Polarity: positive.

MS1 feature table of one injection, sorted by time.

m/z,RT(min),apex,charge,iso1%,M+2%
100.112,1.52,7.6e3,-,-,-
368.846,1.52,6.5e3,-,-,-
151.035,1.52,6.3e3,-,-,-
110.008,1.56,1.7e4,-,-,-
255.000,1.56,4.5e3,-,-,-
172.999,1.58,4.0e3,-,-,-
231.907,1.58,4.7e3,-,-,-
239.969,1.61,4.3e3,-,-,-
254.997,1.61,4.8e3,-,-,-
158.961,1.62,5.2e3,-,-,-
231.907,1.64,4.0e3,-,-,-
255.000,1.65,4.5e3,-,-,-
308.954,1.65,4.0e3,-,-,-
357.076,1.66,3.9e3,-,-,-
130.016,1.67,4.8e3,-,-,-
159.968,1.69,1.5e4,-,-,-
290.944,1.69,1.4e4,-,-,-
255.945,1.70,1.1e4,-,-,-
290.086,1.70,4.2e3,-,-,-
257.979,1.71,1.5e4,-,-,-
274.965,1.71,5.2e3,-,-,-
273.955,1.71,2.9e4,-,-,-
220.023,1.71,1.4e4,-,-,-
338.948,1.71,4.1e3,-,-,-
185.559,1.71,4.1e3,-,-,-
147.989,1.71,3.8e3,-,-,-
162.007,1.72,6.5e3,-,-,-
203.034,1.72,2.3e4,-,-,-
79.018,1.72,1.3e4,-,-,-
289.926,1.72,6.6e3,-,-,-
255.000,1.72,5.3e3,-,-,-
204.044,1.72,4.4e3,-,-,-
160.987,1.74,1.8e4,-,-,-
118.122,1.74,1.1e4,-,-,-
108.536,1.74,5.9e3,-,-,-
291.964,1.74,4.2e3,-,-,-
257.975,1.74,1.5e4,-,-,-
195.959,1.74,4.9e3,-,-,-
128.019,1.75,3.1e4,-,-,-
187.056,1.75,1.5e4,1,20,-
239.966,1.75,4.3e3,-,-,-
334.026,1.76,6.2e3,-,-,-
254.997,1.76,5.0e3,-,-,-
137.045,1.77,3.6e4,1,6,-
159.027,1.77,8.3e3,-,-,-
293.072,1.77,3.9e3,-,-,-
275.073,1.78,2.7e4,-,-,-
134.116,1.78,2.2e4,1,7,-
250.077,1.78,4.2e3,-,-,-
920.272,1.79,4.9e3,2,81,-
350.658,1.80,1.4e4,2,30,-
656.349,1.80,3.8e3,-,-,-
290.944,1.80,1.3e4,-,-,-
291.069,1.80,9.2e3,-,-,-
272.933,1.81,4.9e3,-,-,-
239.966,1.82,5.3e3,-,-,-
202.013,1.82,5.9e3,-,-,-
385.226,1.82,5.4e3,2,43,-
297.106,1.82,3.8e3,-,-,-
236.070,1.83,1.2e4,-,-,-
258.130,1.83,3.9e3,-,-,-
167.011,1.83,1.1e4,-,-,-
231.907,1.83,3.9e3,-,-,-
257.979,1.84,1.2e4,-,-,-
603.258,1.85,9.6e3,1,29,8
321.107,1.85,8.1e3,2,30,-
318.165,1.86,3.8e3,-,-,-
327.060,1.87,3.1e4,2,21,-
668.030,1.87,2.2e4,-,-,-
334.519,1.87,1.2e4,-,-,-
388.007,1.87,8.8e3,2,29,-
652.060,1.87,8.5e3,-,-,-
375.552,1.87,6.5e3,2,30,-
383.011,1.87,6.4e3,2,25,-
367.563,1.87,4.8e3,2,36,-
653.110,1.87,3.7e4,-,-,-
346.033,1.87,3.3e4,2,22,-
542.067,1.87,3.3e4,1,14,-
355.037,1.87,2.8e4,2,22,-
112.050,1.87,2.7e4,-,-,-
136.062,1.87,2.1e4,-,-,-
278.071,1.87,9.9e3,2,24,-
338.049,1.87,9.3e3,2,29,-
397.012,1.87,7.1e3,2,31,-
330.057,1.87,6.1e3,-,-,-
268.103,1.87,6.1e3,-,-,-
478.107,1.87,6.0e3,-,-,-
320.655,1.87,5.0e3,-,-,-
263.354,1.87,3.9e3,-,-,-
556.004,1.88,9.5e3,-,-,-
518.056,1.88,7.9e3,-,-,-
363.036,1.88,6.2e3,2,23,-
324.059,1.88,5.6e3,-,-,-
405.011,1.88,4.5e3,2,74,-
420.078,1.88,4.3e3,-,-,-
354.030,1.88,2.8e4,2,23,-
335.057,1.88,1.1e4,2,27,-
396.007,1.88,4.3e3,2,71,-
153.041,1.88,4.1e3,-,-,-
632.097,1.88,4.0e3,2,47,-
